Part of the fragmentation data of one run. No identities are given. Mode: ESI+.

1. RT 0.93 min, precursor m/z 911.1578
- 675.0927/54
- 608.4142/54
- 465.9001/54
- 325.0979/62
- 291.1485/108
- 291.0837/62
- 290.1401/999
- 287.0586/50
- 273.1308/46
- 272.1262/326
- 242.9986/87
- 228.1017/89
- 225.0917/54
- 214.1194/50
- 213.0814/58
- 209.0410/58
- 187.0532/58
- 183.0794/46

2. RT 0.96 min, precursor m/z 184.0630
- 184.0612/999
- 167.0907/38
- 166.0496/590
- 164.9604/41
- 159.9687/92
- 154.0848/40
- 152.0067/33
- 148.0382/123
- 142.9573/33
- 141.9575/181
- 141.9377/34
- 139.0594/37
- 126.0286/38
- 113.9638/116
- 97.9713/55
- 95.0579/38
- 90.9703/36
- 86.0288/49

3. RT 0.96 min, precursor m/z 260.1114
- 260.1131/66
- 243.1045/149
- 242.1027/999
- 235.0653/30
- 197.1018/36
- 196.0967/41
- 194.0816/51
- 168.0679/63

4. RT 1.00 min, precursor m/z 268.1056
- 256.9229/45
- 227.0960/45
- 223.1020/58
- 221.1675/47
- 219.1199/41
- 193.1186/34
- 188.0848/60
- 155.9795/53
- 150.0551/77
- 137.0619/38
- 136.0623/999
- 136.0284/45
- 130.0887/53

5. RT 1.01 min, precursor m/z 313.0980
- 311.2663/510
- 311.0700/468
- 303.1849/574
- 294.1156/680
- 293.1938/722
- 292.0165/722
- 266.0117/531
- 263.0271/510
- 253.1161/999
- 231.0638/468
- 224.0861/510
- 195.9895/489
- 162.0542/680
- 156.9786/574
- 152.0280/468
- 139.0424/531
- 138.0536/617
- 112.0830/680

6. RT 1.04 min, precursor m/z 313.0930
- 313.0900/999
- 311.1180/82
- 311.0697/144
- 311.0183/85
- 283.1632/85
- 280.2436/88
- 265.0334/78
- 257.0274/95
- 253.1218/219
- 243.0769/88
- 220.1320/108
- 186.0182/75
- 174.0535/101
- 172.0271/101
- 168.1122/108
- 140.0641/75
- 135.1162/75
- 112.9887/82

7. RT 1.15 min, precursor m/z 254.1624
- 254.1624/797
- 239.1254/260
- 238.9348/66
- 238.1186/999
- 237.1146/68
- 236.1031/66
- 225.1217/68
- 211.1275/52
- 196.1186/54
- 196.0936/98
- 195.1143/168
- 194.1231/92
- 193.0976/106
- 167.1169/102
- 137.1110/50
- 97.0617/58
- 90.9809/80
- 87.0424/52

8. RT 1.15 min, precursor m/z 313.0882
- 313.0919/999
- 303.8419/57
- 303.0200/62
- 274.1396/57
- 267.1589/66
- 251.0099/57
- 249.1242/71
- 234.1219/64
- 211.1063/78
- 205.9568/78
- 202.8758/78
- 187.0714/54
- 169.0996/54
- 166.0842/104
- 153.0715/66
- 137.0744/111
- 106.0623/78
- 95.0454/62

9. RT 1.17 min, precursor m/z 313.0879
- 313.0906/999
- 302.9314/51
- 296.0615/99
- 293.0370/51
- 283.0948/63
- 270.9594/63
- 269.9802/78
- 212.0890/95
- 183.0946/82
- 183.0567/46
- 177.0686/49
- 167.0949/58
- 163.1266/87
- 158.1225/46
- 149.0838/92
- 122.0741/51
- 97.0275/80
- 81.0308/75

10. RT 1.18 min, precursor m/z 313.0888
- 313.0892/999
- 296.1756/64
- 293.0247/87
- 291.0862/54
- 290.1815/69
- 268.1132/54
- 257.0187/54
- 254.1252/87
- 235.1179/62
- 228.0807/52
- 220.1318/67
- 218.0314/52
- 204.9552/52
- 193.0734/69
- 187.0764/87
- 183.0714/74
- 155.0867/69
- 113.0961/84

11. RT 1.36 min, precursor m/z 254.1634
- 254.1603/802
- 239.1396/42
- 238.1172/999
- 233.0314/33
- 218.8020/37
- 196.1156/76
- 195.1129/246
- 194.1308/192
- 194.0897/36
- 168.1228/30
- 167.1186/136
- 125.0747/44
- 122.0179/33

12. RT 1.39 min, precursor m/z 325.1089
- 317.0649/904
- 316.9913/452
- 307.0833/434
- 299.0570/565
- 260.9604/528
- 251.0634/999
- 250.0959/490
- 233.0511/339
- 223.0544/528
- 206.0646/848
- 205.1428/528
- 196.0035/547
- 195.1095/339
- 194.9892/452
- 186.1088/434
- 184.0260/490
- 151.0037/528

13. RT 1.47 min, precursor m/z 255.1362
- 239.1228/102
- 238.1189/999
- 233.0281/44
- 196.0964/52
- 195.1120/152
- 167.1184/147
- 125.0672/44
- 121.0312/36
- 106.0496/31

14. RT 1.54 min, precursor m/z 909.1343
- 768.3038/92
- 643.8422/78
- 634.3975/70
- 622.0378/65
- 498.5837/63
- 477.9935/70
- 475.0406/112
- 410.8950/70
- 369.9710/65
- 290.1392/68
- 288.1238/999
- 270.1143/390
- 228.1179/63
- 213.0550/70
- 205.0026/68
- 200.1074/70
- 184.0745/75
- 129.0541/70

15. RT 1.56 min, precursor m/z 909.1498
- 763.0006/83
- 668.6707/80
- 623.0385/109
- 622.0272/93
- 532.7848/86
- 506.4576/96
- 445.5174/128
- 393.4381/86
- 290.1377/250
- 289.1706/80
- 289.1255/359
- 288.1224/999
- 277.1360/83
- 270.1144/144
- 270.0744/102
- 214.0860/138
- 213.0755/330
- 211.0628/77

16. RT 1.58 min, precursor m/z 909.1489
- 756.0267/57
- 730.5944/68
- 715.1164/60
- 626.1322/55
- 622.0150/57
- 551.9455/62
- 469.0346/60
- 311.0545/51
- 290.1351/291
- 289.1292/137
- 288.1245/999
- 286.1450/60
- 286.0237/55
- 272.1295/68
- 270.1135/301
- 228.1038/60
- 215.0742/119
- 174.0733/60

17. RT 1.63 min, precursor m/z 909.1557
- 890.2457/53
- 856.5267/43
- 749.0494/45
- 623.0474/52
- 620.6758/52
- 478.0876/43
- 459.4457/53
- 323.1201/43
- 291.1313/45
- 290.1364/153
- 289.1279/82
- 288.1210/999
- 272.1227/60
- 270.1128/226
- 214.0843/77
- 213.0817/92
- 162.0511/68
- 159.1197/42

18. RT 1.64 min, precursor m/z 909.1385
- 874.2352/63
- 644.0374/81
- 599.6124/63
- 485.9328/72
- 290.1348/194
- 289.1314/281
- 288.1223/999
- 287.9568/63
- 272.1296/112
- 270.1191/243
- 246.8834/61
- 245.0613/77
- 234.1011/56
- 225.0548/56
- 213.0820/67
- 196.0768/61
- 173.0557/72
- 168.1227/65

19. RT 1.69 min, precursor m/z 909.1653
- 725.5833/52
- 664.0720/49
- 627.4240/40
- 622.0061/67
- 609.8451/58
- 562.8054/45
- 291.0471/81
- 290.1404/70
- 289.1320/319
- 288.1224/999
- 287.1913/41
- 278.0352/49
- 277.1303/61
- 271.1120/41
- 270.1098/443
- 213.0792/88
- 212.0764/67
- 197.0615/41

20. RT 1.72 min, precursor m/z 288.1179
- 288.1217/967
- 272.1750/114
- 271.9449/105
- 271.1174/314
- 270.1109/999
- 264.9979/101
- 258.0248/105
- 228.1019/174
- 227.9777/95
- 227.0699/127
- 215.0680/117
- 213.0777/308
- 211.1189/146
- 191.0871/111
- 182.0755/149
- 173.0631/149
- 167.0821/111
- 84.0787/152

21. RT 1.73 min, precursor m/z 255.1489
- 240.1099/44
- 239.1209/263
- 238.1176/999
- 238.0534/54
- 237.1422/41
- 229.1062/53
- 214.2254/40
- 211.1196/34
- 200.1133/37
- 195.1124/147
- 193.0931/38
- 183.9076/32
- 177.1037/36
- 167.1176/125
- 125.0690/70
- 122.0984/38
- 113.0700/33

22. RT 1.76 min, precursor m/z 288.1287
- 286.1434/53
- 272.1286/305
- 271.1164/160
- 270.1125/999
- 251.1020/49
- 229.1049/46
- 224.0920/47
- 216.0545/71
- 215.1026/552
- 214.0903/66
- 213.0845/427
- 197.0893/91
- 195.0760/102
- 184.0721/47
- 182.0777/63
- 129.0697/46
- 113.0589/46
- 111.0405/44

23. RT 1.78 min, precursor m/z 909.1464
- 809.0793/44
- 774.5350/59
- 668.3912/44
- 659.2488/46
- 653.8901/54
- 644.0490/48
- 413.9781/44
- 311.1010/46
- 295.1910/54
- 290.1387/105
- 289.1255/198
- 288.1224/999
- 288.0927/52
- 277.1228/66
- 272.1296/89
- 270.1128/397
- 217.0588/42
- 213.0786/203

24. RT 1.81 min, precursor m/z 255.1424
- 239.1244/115
- 238.1188/999
- 196.1195/61
- 195.1126/241
- 167.1149/128
- 152.1473/40
- 125.0708/68
- 113.0704/30
- 98.0634/30

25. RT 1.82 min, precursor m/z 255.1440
- 255.1433/110
- 245.9720/32
- 239.1186/176
- 238.1192/999
- 196.1148/52
- 195.1140/189
- 167.1185/177

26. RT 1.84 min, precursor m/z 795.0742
- 729.9271/68
- 707.9573/124
- 664.6381/95
- 645.0221/100
- 644.0161/999
- 593.3320/71
- 531.4612/92
- 497.8758/65
- 489.9828/83
- 485.0891/80
- 466.7394/71
- 431.8720/71
- 387.1223/71
- 369.0204/65
- 331.1110/98
- 278.1256/65
- 277.1186/74
- 174.0547/139

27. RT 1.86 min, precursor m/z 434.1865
- 434.1889/999
- 424.0325/83
- 396.8033/55
- 386.7020/93
- 384.7024/57
- 363.0457/57
- 323.1637/64
- 278.1217/67
- 277.1271/165
- 270.0515/67
- 254.0581/55
- 240.1617/76
- 238.0491/50
- 237.0791/62
- 207.0741/57
- 201.0590/112
- 154.0127/52
- 146.0269/55

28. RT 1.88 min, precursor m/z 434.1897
- 434.1863/999
- 416.2086/58
- 356.1003/78
- 307.1322/63
- 289.1672/48
- 279.0238/58
- 277.1324/306
- 272.1382/56
- 261.9518/80
- 258.9857/65
- 257.1934/58
- 256.1592/63
- 252.0813/116
- 201.0687/67
- 200.1382/56
- 200.0985/80
- 169.0986/158
- 160.0626/56

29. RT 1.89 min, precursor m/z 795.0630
- 645.9175/86
- 645.0314/114
- 644.0073/999
- 582.0170/82
- 580.4777/86
- 539.1529/101
- 522.4921/95
- 513.8392/101
- 500.3986/82
- 464.0434/79
- 435.0025/105
- 427.0393/98
- 394.1104/86
- 294.1152/111
- 293.1218/136
- 277.1329/159
- 176.0605/89
- 174.0563/298

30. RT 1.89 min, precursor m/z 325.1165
- 318.9444/59
- 296.9663/53
- 290.1124/72
- 282.9222/80
- 279.9935/53
- 277.0533/56
- 260.0930/56
- 252.1259/67
- 224.1050/72
- 223.9992/53
- 220.1351/91
- 192.0684/56
- 191.0218/69
- 179.0814/53
- 176.0611/80
- 175.0586/248
- 174.0529/999
- 127.1456/64

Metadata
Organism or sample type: Homo sapiens
Instrument: maXis impact HD
Material: stool (fecal swab)
Extract: 90% ethanol-water
Method: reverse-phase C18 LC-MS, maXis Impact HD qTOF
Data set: American Gut Phase 1 - Metabolomics
Repository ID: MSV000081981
